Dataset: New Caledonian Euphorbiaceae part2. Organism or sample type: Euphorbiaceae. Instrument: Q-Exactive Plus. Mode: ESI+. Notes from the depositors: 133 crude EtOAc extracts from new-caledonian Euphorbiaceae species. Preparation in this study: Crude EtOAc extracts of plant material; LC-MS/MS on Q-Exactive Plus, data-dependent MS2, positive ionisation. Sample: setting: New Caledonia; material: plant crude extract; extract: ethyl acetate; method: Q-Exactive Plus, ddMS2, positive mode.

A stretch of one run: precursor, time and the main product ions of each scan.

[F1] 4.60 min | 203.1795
strong (>30%): 81.0704 84.9601 95.0859 105.0702 107.0857 109.1014 119.0856 133.1013 147.1167 161.1323 203.1793
medium (5-30%): 69.0704 93.0704 121.1012 145.1011 159.1167 175.1477 180.9833

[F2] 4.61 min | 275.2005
strong (>30%): 81.0704 91.0546 95.0860 105.0702 107.0859 119.0856 133.1012 145.1013 147.1168 159.1167 275.2000
medium (5-30%): 55.0549 65.0452 67.0550 69.0704 79.0545 93.0701 131.0856

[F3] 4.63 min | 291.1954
strong (>30%): 81.0705 93.0704 107.0857 109.0651 119.0855 131.0856 135.0804 145.1007
medium (5-30%): 57.0341 67.0549 79.0547 91.0547 95.0860 117.0701 133.1013 157.1011 273.1844 291.1952

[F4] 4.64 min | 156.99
strong (>30%): 74.9381 106.9922 115.9642 125.0025
medium (5-30%): 78.9975 92.9484 97.0079 133.9746
weak (<5%): 53.9398 72.9377 102.0917 110.0714 113.9637 114.9662 116.9718 126.9556 129.0699 142.0775

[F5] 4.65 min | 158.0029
strong (>30%): 97.0079 106.9922 125.0026
medium (5-30%): 55.9351 74.9381 78.9975 115.9642 117.9597 128.9508 135.9453
weak (<5%): 76.9335 90.9481 92.9485 102.0916 107.9508 130.0079 133.9747 146.9612

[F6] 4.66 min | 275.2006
strong (>30%): 81.0703 91.0546 93.0703 95.0859 105.0702 107.0858 119.0857 121.1013 131.0855 133.1012 145.1011 147.1168 159.1169 173.1326 275.2003
medium (5-30%): 67.0547 69.0704 79.0547

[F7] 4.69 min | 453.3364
strong (>30%): 105.0702 147.1168 171.1168 189.1273
medium (5-30%): 69.0704 81.0702 95.0860 107.0855 109.1015 119.0856 121.1012 131.0856 135.0805 145.1012 159.1163 161.1324 175.1118 190.1316

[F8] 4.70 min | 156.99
strong (>30%): 74.9381 106.9922 115.9642 125.0026
medium (5-30%): 78.9975 92.9484 97.0079 133.9746
weak (<5%): 53.9398 72.9376 110.0716 113.9639 114.9673 116.9727 126.9555 133.9503 142.0778 156.9902

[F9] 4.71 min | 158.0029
strong (>30%): 97.0079 106.9922 125.0026
medium (5-30%): 55.9351 74.9381 78.9975 115.9642 117.9597 128.9507 135.9452
weak (<5%): 76.9335 90.9481 92.9485 102.0916 130.0079 133.9746 146.9613 158.0027

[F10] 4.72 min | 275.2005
strong (>30%): 67.0548 69.0704 81.0704 91.0546 93.0701 95.0858 105.0702 107.0857 109.1013 119.0857 121.1013 133.1012 145.1012 147.1168 159.1165 275.2001
medium (5-30%): 79.0548 131.0858

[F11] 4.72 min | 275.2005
strong (>30%): 81.0704 91.0546 93.0702 95.0858 105.0702 107.0858 119.0857 133.1012 145.1011 147.1168 159.1167 275.2004
medium (5-30%): 55.0549 67.0548 69.0705 79.0547 131.0856 161.1324

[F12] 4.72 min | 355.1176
strong (>30%): 135.0441
medium (5-30%): 131.0492 161.0595 261.0908
weak (<5%): 103.0545 107.0859 136.0485 149.0233 149.0596 173.0596 176.0467 187.0756 215.0697 231.0807 259.0753 289.0854 319.0944 355.1172

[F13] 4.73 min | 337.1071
strong (>30%): 131.0492 135.0441 161.0596 261.0907 289.0856
medium (5-30%): 147.0440 176.0468 177.0545 231.0802 259.0751 319.0966 337.1069
weak (<5%): 103.0545 132.0524 149.0597 163.0387 175.0390 203.0858

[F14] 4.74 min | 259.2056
strong (>30%): 131.0858 145.1014 159.1169 173.1323 201.1636
medium (5-30%): 81.0703 95.0858 105.0702 119.0857 133.1015 143.0856 157.1015 161.1325 171.1171 185.1322 199.1484 207.8755 225.8862

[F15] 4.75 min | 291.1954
strong (>30%): 55.0551 67.0548 79.0548 81.0703 93.0703 95.0858 97.1015 105.0700 107.0857 109.0647 119.0857 131.0855 135.0804 145.1012 147.0803 149.0962 273.1847 291.1953

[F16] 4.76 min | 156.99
strong (>30%): 106.9922 115.9642 125.0026
medium (5-30%): 74.9381 78.9975 92.9484 97.0079 133.9746
weak (<5%): 53.9397 72.9376 110.0713 113.9639 114.9664 116.9725 126.9556 130.0076 142.0776 156.9907

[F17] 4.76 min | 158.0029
strong (>30%): 97.0079 106.9922 125.0026
medium (5-30%): 55.9351 74.9381 78.9975 115.9643 117.9596 128.9508 135.9454
weak (<5%): 76.9335 90.9481 92.9485 102.0916 130.0080 133.9746 146.9612 153.9559

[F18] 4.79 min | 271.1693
strong (>30%): 93.0703 105.0701 107.0858 109.0651 113.9640 119.0856 135.0806 143.0857 145.1007 157.1015 159.0799 169.1008 171.1167 195.1169 211.1481 213.1274 265.1225 271.1695

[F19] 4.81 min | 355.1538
strong (>30%): 135.0441
medium (5-30%): 131.0492 133.0648 161.0596 173.0597 187.0753
weak (<5%): 136.0484 145.0648 148.0517 149.0231 149.0599 157.0649 174.0638 185.0595 186.0675 215.0697 261.0905 289.0857

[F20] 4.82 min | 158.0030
strong (>30%): 97.0080 106.9923 125.0027
medium (5-30%): 55.9351 74.9381 78.9976 115.9643 117.9597 128.9509 135.9454
weak (<5%): 76.9336 90.9481 92.9486 102.0917 130.0080 133.9747 146.9613 148.0186

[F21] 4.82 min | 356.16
strong (>30%): 135.0441
medium (5-30%): 131.0493 133.0649 136.0474 161.0597
weak (<5%): 103.0545 105.0700 132.0526 134.0681 149.0235 149.0598 162.0627 173.0598 174.0636 187.0750 215.0700 261.0909 289.0855

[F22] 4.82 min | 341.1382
strong (>30%): 135.0441 173.0596 341.1382
medium (5-30%): 123.0440 131.0491 133.0651 134.0364 136.0524 149.0598 151.0752 157.0649 161.0593 174.0649 187.0754 204.0779 326.1140
weak (<5%): 137.0591 186.0673

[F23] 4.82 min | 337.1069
strong (>30%): 131.0493 135.0441 161.0597 261.0909 289.0858
medium (5-30%): 147.0441 163.0389 176.0467 177.0547 231.0804 259.0757 319.0966 337.1069
weak (<5%): 103.0546 132.0525 149.0599 175.0387 203.0853

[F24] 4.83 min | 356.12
strong (>30%): 135.0441
medium (5-30%): 131.0492 136.0475 161.0598
weak (<5%): 64.0119 64.0156 132.0524 133.0648 149.0233 173.0603 187.0753 215.0699 231.0809 261.0906 289.0865

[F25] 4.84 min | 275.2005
strong (>30%): 81.0704 91.0546 105.0702 119.0857 133.1012 147.1168 275.2004
medium (5-30%): 55.0549 67.0548 69.0704 79.0548 93.0702 95.0858 107.0858 131.0855 145.1011 159.1166 161.1324

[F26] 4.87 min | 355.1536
strong (>30%): 135.0441
medium (5-30%): 121.0652 131.0493 133.0649 136.0525 151.0755 152.0832 161.0596 173.0597
weak (<5%): 137.0596 149.0230 149.0599 187.0751 189.0906 215.0704 261.0905 289.0858 308.8988

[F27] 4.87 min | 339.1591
strong (>30%): 133.0648 135.0441 151.0753 177.0909
medium (5-30%): 121.0650 131.0493 136.0527 145.0648 147.0805 149.0592 161.0596 163.0752 165.0910 203.1069 324.1357
weak (<5%): 105.0701 178.0944 189.0910

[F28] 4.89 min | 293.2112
strong (>30%): 81.0703 93.0702 95.0860 105.0701 107.0856 119.0857 121.1013 131.0492 133.0648 161.0595 275.2000
medium (5-30%): 67.0547 109.1012 131.0853 133.1012 145.1012 149.0594 149.0959

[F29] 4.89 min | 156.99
strong (>30%): 74.9381 106.9922 115.9642 125.0026
medium (5-30%): 78.9975 92.9484 97.0080 133.9746
weak (<5%): 53.9397 72.9376 110.0716 113.9637 114.9656 116.9727 126.9556 130.0082 133.9499 142.0776

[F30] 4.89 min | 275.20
strong (>30%): 64.0115 81.0704 91.0546 93.0702 95.0859 105.0701 107.0860 119.0856 131.0855 133.1012 145.1011 147.1168 159.1169 275.2003
medium (5-30%): 67.0547 69.0705 109.1015 121.1013

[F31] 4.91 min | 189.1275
strong (>30%): 156.0933 171.1167 189.1273
medium (5-30%): 69.0340 105.0702 119.0854 131.0856 133.1013 145.1012 147.0806 147.1168 159.0801 159.1166 172.1205 174.1039
weak (<5%): 107.0858 143.0857 161.1324

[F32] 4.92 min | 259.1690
strong (>30%): 145.1010
medium (5-30%): 69.0705 81.0702 93.0703 105.0701 107.0856 119.0854 131.0855 133.1011 143.0859 157.1010 159.1168 171.1167 197.1326 199.1480 229.1035 238.1086 259.1690

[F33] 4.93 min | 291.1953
strong (>30%): 57.0341 67.0547 71.0861 79.0546 81.0704 91.0546 93.0702 95.0859 105.0702 107.0857 109.0651 117.0700 119.0856 131.0855 135.0802 145.1010 147.0801 291.1949

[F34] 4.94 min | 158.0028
strong (>30%): 97.0079 106.9921 125.0025
medium (5-30%): 55.9351 74.9380 78.9975 115.9642 117.9596 128.9507 133.9745 135.9453
weak (<5%): 76.9335 92.9484 102.0916 130.0078 146.9611 148.0182 158.0031

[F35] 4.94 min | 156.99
strong (>30%): 74.9381 106.9922 115.9642 125.0026
medium (5-30%): 78.9975 92.9485 97.0079 133.9746
weak (<5%): 53.9397 72.9376 110.0715 113.9640 114.9670 116.9728 126.9554 133.9506 142.0778 156.9904

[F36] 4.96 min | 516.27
strong (>30%): 516.2643
medium (5-30%): 487.2682 488.2687
weak (<5%): 61.9072 67.0552 277.0870 340.2000 368.9204 377.2033 400.8959

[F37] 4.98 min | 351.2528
strong (>30%): 67.0548 79.0546 81.0703 91.0546 93.0702 95.0859 105.0701 107.0858 119.0857 121.1012 133.1011 135.1171 145.1009 147.1167 149.1325 159.1171 161.1322 259.2055

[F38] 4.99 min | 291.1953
strong (>30%): 57.0342 67.0548 79.0547 81.0704 91.0546 93.0703 95.0858 105.0701 107.0857 109.0650 117.0701 119.0857 131.0854 135.0804 145.1010 147.0802 161.0959 273.1851

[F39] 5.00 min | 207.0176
strong (>30%): 115.9642
medium (5-30%): 93.0702 133.9746 147.1162 174.9848 184.9690
weak (<5%): 79.0548 81.0702 91.0542 95.0858 107.0856 109.1013 119.0852 121.1016 133.1015 142.9750 148.1204 189.1638

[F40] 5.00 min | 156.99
strong (>30%): 74.9380 106.9922 115.9642 125.0026
medium (5-30%): 78.9975 92.9484 97.0079 133.9746
weak (<5%): 53.9398 72.9376 102.0917 110.0716 113.9640 114.9650 116.9722 126.9553 142.0776 156.9909

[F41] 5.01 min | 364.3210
strong (>30%): 91.0546 256.2632 272.2580
medium (5-30%): 88.0761 118.0864 242.2475 364.3206
weak (<5%): 57.0706 71.0860 86.0605 92.0580 102.0916 212.2365 254.2483 257.2671 273.2606

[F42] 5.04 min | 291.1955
strong (>30%): 55.0549 67.0548 79.0548 81.0703 91.0547 93.0702 95.0859 97.1015 105.0702 107.0494 107.0860 119.0858 121.1015 135.0804 145.1011 147.0804 273.1837 291.1954

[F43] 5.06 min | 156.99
strong (>30%): 74.9381 106.9923 115.9643 125.0027
medium (5-30%): 78.9976 92.9485 97.0080 133.9747
weak (<5%): 72.9376 110.0718 113.9638 114.9662 116.9728 126.9555 130.0083 142.0777 148.0187 156.9910

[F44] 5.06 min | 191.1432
strong (>30%): 105.0701 107.0858 109.1015 131.0856 133.1013 147.1168 173.1325 191.1431
medium (5-30%): 67.0548 71.0498 81.0703 85.0654 93.0703 97.0652 119.0857 121.1013 145.1011 149.1326

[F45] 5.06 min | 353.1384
strong (>30%): 215.1066 243.1012 353.1383
medium (5-30%): 67.0549 81.0705 93.0705 95.0859 103.0759 107.0857 109.1016 121.1013 123.0442 173.0600 189.0918 201.0551 299.0911 311.0911 311.1276

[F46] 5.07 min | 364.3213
strong (>30%): 91.0547 256.2634 272.2583
medium (5-30%): 88.0763 118.0865 242.2476 364.3210
weak (<5%): 57.0706 70.0657 71.0861 86.0605 89.0602 92.0581 102.0918 212.2375 254.2477 257.2670 273.2628

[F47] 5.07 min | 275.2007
strong (>30%): 81.0704 91.0547 105.0703 119.0858 133.1013 145.1011 147.1168 275.2004
medium (5-30%): 55.0550 67.0549 69.0705 93.0703 95.0860 107.0859 109.1015 131.0854 159.1169 161.1323

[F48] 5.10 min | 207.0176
strong (>30%): 115.9643
medium (5-30%): 116.9720 133.9747 147.1165 184.9693
weak (<5%): 69.0704 81.0702 95.0859 105.0697 107.0855 119.0858 123.0801 133.1006 149.0960 161.1321 174.9846 175.0879 184.0013

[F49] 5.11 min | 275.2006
strong (>30%): 55.0549 67.0548 69.0704 79.0547 81.0704 91.0546 93.0702 95.0859 105.0702 107.0858 119.0857 121.1012 131.0855 133.1012 135.1169 145.1011 147.1167 275.2004

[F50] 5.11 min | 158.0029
strong (>30%): 97.0080 106.9923 115.9643 125.0027
medium (5-30%): 55.9351 74.9381 78.9976 117.9597 128.9509 133.9747 135.9455
weak (<5%): 76.9335 92.9485 102.0917 130.0078 135.9702 146.9614 158.0029

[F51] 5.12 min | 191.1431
strong (>30%): 105.9634 107.0859 109.1015 121.1013 123.0806 131.0855 133.1013 147.1168 173.1326 191.1431
medium (5-30%): 67.0550 71.0497 93.0703 95.0859 105.0703 135.0806 149.1329 163.0277

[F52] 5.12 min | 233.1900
strong (>30%): 233.1900
medium (5-30%): 217.1588
weak (<5%): 57.0706 65.9151 81.0704 93.0701 95.0861 105.0705 109.1016 119.0857 121.1013 135.1167 145.1009 159.1168 187.1482 218.1624

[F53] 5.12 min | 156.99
strong (>30%): 74.9381 106.9923 115.9643 125.0027
medium (5-30%): 78.9976 92.9485 97.0080 133.9747
weak (<5%): 72.9379 102.0916 110.0716 113.9641 114.9654 116.9725 126.9555 130.0083 142.0777 156.9906

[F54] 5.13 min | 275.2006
strong (>30%): 81.0704 91.0547 93.0703 95.0859 105.0702 107.0858 119.0857 131.0857 133.1012 145.1012 147.1168 159.1168 275.2004
medium (5-30%): 55.0549 67.0549 69.0704 79.0547 109.0651

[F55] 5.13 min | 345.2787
strong (>30%): 69.0703 81.0704 93.0704 95.0860 107.0856 109.1012 121.1015 123.1170 137.1326 147.1171 161.1324
medium (5-30%): 67.0548 83.0860 119.0857 133.1012 135.1168 149.1321 299.2720

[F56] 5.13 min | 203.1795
strong (>30%): 84.9602 95.0860 109.1014 119.0857 147.1168 203.1795
medium (5-30%): 69.0705 81.0704 93.0705 105.0703 107.0858 121.1013 123.1173 133.1012 161.1324 162.9736 175.1479 180.9837

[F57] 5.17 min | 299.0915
strong (>30%): 255.0650 266.0572 284.0677 299.0912
medium (5-30%): 85.0653 159.1168 161.1321 238.0622 253.0858 256.0717 267.0617 269.0444 281.0804 281.2257 285.0712
weak (<5%): 95.0860 269.0801 270.0884

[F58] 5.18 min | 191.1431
strong (>30%): 71.0498 121.1014 173.1324 191.1430
medium (5-30%): 85.0653 97.0652 105.0702 105.9632 107.0858 109.1014 123.0805 131.0857 133.1014 135.0806 147.1167 149.0959 149.1327 163.0274

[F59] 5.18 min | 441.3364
strong (>30%): 81.0705 95.0860 109.1015 123.1171 137.1326
medium (5-30%): 57.0706 69.0704 85.0654 93.0706 107.0859 119.0859 121.1017 133.1016 135.1168 147.1173 149.1328 187.1488 199.1483

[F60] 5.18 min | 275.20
strong (>30%): 81.0704 91.0548 93.0704 95.0859 105.0702 107.0858 109.1015 119.0858 131.0858 133.1011 145.1011 147.1169 159.1167 275.2005
medium (5-30%): 67.0550 69.0705 79.0548 121.1015
